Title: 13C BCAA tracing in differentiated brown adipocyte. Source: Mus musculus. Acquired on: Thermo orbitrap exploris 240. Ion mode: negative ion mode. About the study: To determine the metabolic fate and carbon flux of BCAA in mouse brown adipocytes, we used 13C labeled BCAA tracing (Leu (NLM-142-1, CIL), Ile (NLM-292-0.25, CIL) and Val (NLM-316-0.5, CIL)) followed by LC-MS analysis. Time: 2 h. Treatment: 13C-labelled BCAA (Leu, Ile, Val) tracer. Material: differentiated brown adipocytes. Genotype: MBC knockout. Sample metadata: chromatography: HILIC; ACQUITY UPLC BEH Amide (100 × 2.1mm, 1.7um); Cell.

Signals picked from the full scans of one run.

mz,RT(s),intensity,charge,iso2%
201.0585,69,1.5e5,-,-
325.0069,69,1.3e5,-,-
508.3134,69,1.2e5,-,-
349.2512,69,1.1e5,-,-
266.8784,69,1.1e5,-,-
405.0194,69,9.0e4,-,-
203.0742,70,8.5e5,-,-
323.0097,70,1.8e5,-,-
519.2967,70,1.3e5,-,-
632.8017,70,1.2e5,-,-
335.1714,70,7.8e4,-,-
101.0244,71,4.9e5,-,-
163.0400,71,3.6e5,-,-
250.8723,71,2.0e5,-,-
220.8944,71,1.9e5,-,-
179.8701,71,1.7e5,-,-
200.7970,71,1.7e5,-,-
306.8337,71,1.5e5,-,-
144.9581,71,1.5e5,-,-
192.9397,71,1.3e5,-,-
310.8288,71,1.1e5,-,-
176.9049,71,9.6e4,-,-
130.9574,71,9.4e4,-,-
504.7980,71,9.4e4,-,-
180.8271,72,8.2e5,-,-
292.8576,72,7.8e5,-,-
184.8228,72,7.2e5,-,-
290.8600,72,5.7e5,-,-
180.8420,72,5.6e5,-,-
160.8431,72,4.6e5,-,-
294.8548,72,4.5e5,-,-
178.8442,72,4.4e5,-,-
218.8963,72,4.1e5,-,-
211.0382,72,3.5e5,-,-
198.7987,72,3.3e5,-,-
313.0295,72,3.2e5,-,-
356.8752,72,2.7e5,-,-
358.8729,72,2.5e5,-,-
306.1561,72,2.5e5,-,-
267.8029,72,2.1e5,-,-
373.1017,72,2.0e5,-,-
248.8743,72,2.0e5,-,-
308.8314,72,1.9e5,-,-
181.8684,72,1.8e5,-,-
216.8984,72,1.8e5,-,-
284.7333,72,1.4e5,-,-
269.8007,72,1.3e5,-,-
138.8755,72,1.2e5,-,-
527.2414,72,9.4e4,-,-
525.2433,72,9.1e4,-,-
249.1133,73,8.0e5,-,-
190.9578,73,4.4e5,-,-
315.0276,73,3.4e5,-,-
78.9202,73,3.4e5,-,-
423.0618,73,3.1e5,-,-
85.0295,73,2.7e5,-,-
293.1245,73,2.6e5,-,-
162.8410,73,2.5e5,-,-
143.9126,73,2.4e5,-,-
78.9204,73,2.2e5,-,-
425.0590,73,2.2e5,-,-
294.9872,73,1.5e5,-,-
241.0732,73,1.3e5,-,-
286.7315,73,8.5e4,-,-
140.9863,74,2.7e5,-,-
141.9146,74,2.1e5,-,-
120.0531,74,2.1e5,-,-
269.0800,74,1.6e5,-,-
179.8706,74,1.6e5,-,-
296.9853,74,1.4e5,-,-
131.0620,74,1.4e5,-,-
136.8775,74,1.2e5,-,-
185.0126,74,1.0e5,-,-
149.0453,74,6.7e4,-,-
296.0991,74,2.1e5,-,-
278.0566,74,1.8e5,-,-
263.1290,74,1.5e5,-,-
335.8500,74,1.4e5,-,-
364.9876,74,1.3e5,-,-
483.1348,74,1.1e5,-,-
137.9866,74,6.4e4,-,-
314.0437,75,1.4e5,-,-
323.0023,75,1.4e5,-,-
312.0456,75,1.4e5,-,-
325.1142,75,9.9e4,-,-
560.9548,75,9.7e4,-,-
121.9997,75,9.1e4,-,-
333.8521,75,8.6e4,-,-
485.1316,75,7.9e4,-,-
356.1712,76,3.5e5,-,-
229.1446,76,2.4e5,-,-
424.0748,76,1.8e5,-,-
351.0103,76,1.3e5,-,-
295.9913,76,1.2e5,-,-
185.1184,76,1.0e5,-,-
329.1530,76,9.1e4,-,-
352.9572,76,7.1e4,-,-
293.1761,77,6.3e5,1,-
422.0779,77,2.7e5,-,-
293.9944,77,1.2e5,-,-
348.0196,77,1.1e5,-,-
157.0507,77,1.0e5,-,-
454.1931,77,8.6e4,-,-
252.1009,78,3.5e5,-,-
88.0040,78,3.2e5,-,-
101.0357,78,3.0e5,-,-
282.0833,78,1.7e5,-,-
368.2019,78,1.3e5,-,-
202.0430,78,8.7e4,-,-
171.1391,78,8.6e4,-,-
558.9578,78,8.0e4,-,-
295.1149,79,5.5e5,1,-
268.0959,79,3.5e5,-,-
106.0776,79,3.1e5,-,-
193.0342,79,3.0e5,-,-
278.1220,79,2.9e5,-,-
362.9902,79,2.2e5,-,-
321.0054,79,2.2e5,-,-
133.0692,79,2.0e5,-,-
233.0530,79,1.8e5,-,-
255.0644,79,1.5e5,-,-
236.0275,79,1.2e5,-,-
89.0429,79,1.2e5,-,-
267.1295,79,1.1e5,-,-
409.0462,79,1.1e5,-,-
431.9939,79,8.1e4,-,-
136.1076,79,8.0e4,-,-
120.0205,79,6.9e4,-,-
201.1133,79,6.7e4,-,-
135.0811,80,5.1e5,-,-
202.0885,80,4.8e5,-,-
292.1407,80,3.2e5,-,-
164.0565,80,2.2e5,-,-
202.0923,80,2.1e5,-,-
135.0680,80,2.0e5,-,-
231.0638,80,1.6e5,-,-
135.0852,80,1.6e5,-,-
273.1108,80,1.1e5,-,-
254.0980,80,1.1e5,-,-
270.0931,80,1.1e5,-,-
91.0401,80,9.7e4,-,-
316.0360,80,8.2e4,-,-
211.0588,80,8.1e4,-,-
349.8582,80,8.0e4,-,-
205.9596,80,6.5e4,-,-
220.0536,80,8.1e5,-,-
293.1410,80,5.9e5,-,-
202.0605,80,4.4e5,-,-
136.0822,80,4.1e5,-,-
299.1446,80,2.8e5,-,-
201.0347,80,2.8e5,-,-
135.0832,80,2.4e5,-,-
309.1152,80,1.3e5,-,-
333.8852,80,1.2e5,-,-
195.0318,80,1.1e5,-,-
223.0204,80,1.0e5,-,-
361.2436,80,9.2e4,-,-
200.0411,80,8.6e4,-,-
167.0349,80,8.4e4,-,-
271.0461,80,8.2e4,-,-
245.8949,80,8.0e4,-,-
350.0170,80,6.7e4,-,-
433.9911,80,6.3e4,-,-
119.9471,81,5.6e5,-,-
158.9774,81,4.5e5,-,-
71.0138,81,2.4e5,-,-
164.0023,81,2.1e5,-,-
116.0354,81,1.5e5,-,-
204.9243,81,1.3e5,-,-
159.0664,81,1.2e5,-,-
340.9961,81,1.1e5,-,-
135.0869,81,1.1e5,-,-
219.0874,81,1.0e5,-,-
218.0495,81,9.8e4,-,-
116.9726,81,9.5e4,-,-
135.0646,81,8.0e4,-,-
346.0129,81,7.7e4,-,-
166.0146,81,7.4e4,-,-
314.9281,81,6.8e4,-,-
291.0407,81,6.8e4,-,-
277.0875,81,6.6e4,-,-
232.9790,81,6.4e4,-,-
297.1290,82,2.9e5,-,-
131.0625,82,2.1e5,-,-
113.9913,82,1.6e5,-,-
92.9280,82,1.1e5,-,-
290.9690,82,1.1e5,-,-
279.1088,82,1.1e5,-,-
202.1120,82,9.3e4,-,-
279.1451,82,9.0e4,-,-
392.9258,82,7.8e4,-,-
183.0662,82,7.7e4,-,-
135.0592,82,7.2e4,-,-
238.0107,82,6.9e4,-,-
227.0691,82,6.9e4,-,-
283.1132,82,6.7e4,-,-
299.0823,82,6.7e4,-,-
292.9462,82,6.3e4,-,-
199.0379,83,9.0e5,-,-
206.9615,83,4.4e5,-,-
